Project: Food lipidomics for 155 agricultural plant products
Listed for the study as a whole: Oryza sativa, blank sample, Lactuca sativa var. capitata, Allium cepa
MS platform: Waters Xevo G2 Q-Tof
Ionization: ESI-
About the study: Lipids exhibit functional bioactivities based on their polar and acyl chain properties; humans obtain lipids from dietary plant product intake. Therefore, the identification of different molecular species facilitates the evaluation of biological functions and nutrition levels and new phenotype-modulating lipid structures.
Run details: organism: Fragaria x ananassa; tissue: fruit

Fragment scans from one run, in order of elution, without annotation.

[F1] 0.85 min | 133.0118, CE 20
"Peak m/z","INTENSITY"
"112.583","1.00"

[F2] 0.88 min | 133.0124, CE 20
"Peak m/z","INTENSITY"
"114.996","1.00"
"125.664","0.36"

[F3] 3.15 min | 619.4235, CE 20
"Peak m/z","INTENSITY"
"346.758","1.00"

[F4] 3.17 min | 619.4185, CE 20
"Peak m/z","INTENSITY"
"136.891","0.47"
"144.034","1.00"

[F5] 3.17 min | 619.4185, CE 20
"Peak m/z","INTENSITY"
"119.061","0.67"
"264.871","1.00"

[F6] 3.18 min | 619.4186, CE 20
"Peak m/z","INTENSITY"
"619.418","1.00"

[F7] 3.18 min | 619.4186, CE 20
"Peak m/z","INTENSITY"
"148.021","0.88"
"296.186","1.00"

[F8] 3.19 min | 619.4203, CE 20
"Peak m/z","INTENSITY"
"135.063","1.00"
"136.926","0.78"
"549.993","0.87"

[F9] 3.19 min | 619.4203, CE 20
"Peak m/z","INTENSITY"
"133.602","1.00"
"211.789","0.42"
"301.348","0.76"

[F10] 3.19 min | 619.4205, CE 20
"Peak m/z","INTENSITY"
"559.481","1.00"
"587.480","1.00"

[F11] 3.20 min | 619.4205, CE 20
"Peak m/z","INTENSITY"
"123.094","0.49"
"148.897","0.46"
"275.993","1.00"

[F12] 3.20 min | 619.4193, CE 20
"Peak m/z","INTENSITY"
"178.855","1.00"
"619.415","0.90"

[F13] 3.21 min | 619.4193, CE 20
"Peak m/z","INTENSITY"
"163.093","0.95"
"322.714","1.00"

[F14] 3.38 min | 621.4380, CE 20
"Peak m/z","INTENSITY"
"112.943","1.00"

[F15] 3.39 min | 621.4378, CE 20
"Peak m/z","INTENSITY"
"621.438","1.00"

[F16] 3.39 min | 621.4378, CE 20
"Peak m/z","INTENSITY"
"143.422","1.00"

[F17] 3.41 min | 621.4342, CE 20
"Peak m/z","INTENSITY"
"265.904","1.00"

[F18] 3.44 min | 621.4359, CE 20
"Peak m/z","INTENSITY"
"110.889","1.00"

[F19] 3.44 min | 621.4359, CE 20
"Peak m/z","INTENSITY"
"524.963","1.00"

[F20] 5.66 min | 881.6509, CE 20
"Peak m/z","INTENSITY"
"534.241","0.15"
"881.638","1.00"

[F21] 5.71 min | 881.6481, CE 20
"Peak m/z","INTENSITY"
"881.620","1.00"

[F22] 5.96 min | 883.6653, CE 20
"Peak m/z","INTENSITY"
"456.066","0.11"
"883.664","1.00"

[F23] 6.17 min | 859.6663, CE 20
"Peak m/z","INTENSITY"
"164.910","0.09"
"255.240","0.10"
"491.164","0.38"
"859.669","1.00"

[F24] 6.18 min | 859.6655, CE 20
"Peak m/z","INTENSITY"
"130.997","1.00"
"859.662","1.00"

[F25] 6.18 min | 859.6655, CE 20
"Peak m/z","INTENSITY"
"186.848","1.00"
"312.738","0.87"
"607.164","0.87"

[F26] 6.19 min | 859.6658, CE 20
"Peak m/z","INTENSITY"
"150.907","1.00"
"212.030","0.48"
"263.083","0.61"
"859.657","0.94"

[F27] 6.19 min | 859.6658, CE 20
"Peak m/z","INTENSITY"
"109.165","0.14"
"123.380","0.25"
"143.221","0.14"
"156.324","1.00"
"178.838","0.53"
"255.226","0.17"

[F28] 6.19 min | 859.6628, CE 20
"Peak m/z","INTENSITY"
"109.922","0.62"
"539.835","0.52"
"859.670","1.00"

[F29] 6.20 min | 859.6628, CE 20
"Peak m/z","INTENSITY"
"339.331","1.00"

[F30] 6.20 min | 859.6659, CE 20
"Peak m/z","INTENSITY"
"153.970","0.59"
"210.820","0.70"
"255.231","0.84"
"536.526","1.00"

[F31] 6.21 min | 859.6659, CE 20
"Peak m/z","INTENSITY"
"151.800","1.00"
"423.782","0.88"

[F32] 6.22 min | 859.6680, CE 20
"Peak m/z","INTENSITY"
"116.210","0.09"
"257.239","0.11"
"257.375","1.00"
"257.546","0.08"
"859.660","0.09"

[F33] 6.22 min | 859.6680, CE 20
"Peak m/z","INTENSITY"
"117.126","0.51"
"232.896","0.40"
"354.056","0.53"
"859.666","1.00"
